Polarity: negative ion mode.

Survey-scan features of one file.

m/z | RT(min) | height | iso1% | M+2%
109.041 | 12.17 | 4.8e4 | - | -
414.972 | 12.19 | 4.2e5 | - | -
390.037 | 12.19 | 4.2e5 | - | -
442.018 | 12.19 | 1.6e5 | 16 | -
564.954 | 12.19 | 5.3e4 | 39 | -
339.055 | 12.20 | 3.0e5 | 9 | 5
336.051 | 12.20 | 2.1e5 | 12 | -
493.946 | 12.20 | 1.6e5 | 27 | -
78.959 | 12.20 | 1.5e5 | - | -
200.057 | 12.20 | 1.3e5 | - | -
293.052 | 12.20 | 1.1e5 | - | -
158.925 | 12.20 | 8.5e4 | - | -
709.119 | 12.20 | 8.4e4 | - | -
602.900 | 12.20 | 5.5e4 | - | -
135.036 | 12.20 | 5.5e4 | - | -
302.967 | 12.20 | 5.2e4 | - | -
365.054 | 12.20 | 4.9e4 | - | -
392.064 | 12.20 | 4.8e4 | - | -
426.058 | 12.20 | 4.6e4 | - | -
137.025 | 12.20 | 4.5e4 | - | -
304.983 | 12.22 | 6.2e5 | 7 | 6
194.928 | 12.22 | 2.1e5 | - | -
406.032 | 12.22 | 1.0e5 | - | -
138.971 | 12.22 | 8.8e4 | - | -
392.904 | 12.22 | 8.5e4 | 20 | -
602.913 | 12.22 | 5.5e4 | - | -
98.956 | 12.22 | 4.6e4 | - | -
407.028 | 12.24 | 3.9e5 | - | -
273.045 | 12.24 | 2.2e5 | - | -
415.956 | 12.24 | 1.5e5 | - | -
436.942 | 12.25 | 8.1e4 | 23 | -
526.911 | 12.25 | 5.4e4 | - | -
288.988 | 12.25 | 5.1e4 | - | -
438.035 | 12.27 | 8.0e4 | - | -
422.039 | 12.27 | 7.7e4 | 18 | -
118.942 | 12.27 | 7.4e4 | - | -
406.045 | 12.27 | 5.7e4 | - | -
377.054 | 12.27 | 5.6e4 | - | -
154.015 | 12.27 | 5.5e4 | - | -
408.033 | 12.27 | 4.7e4 | - | -
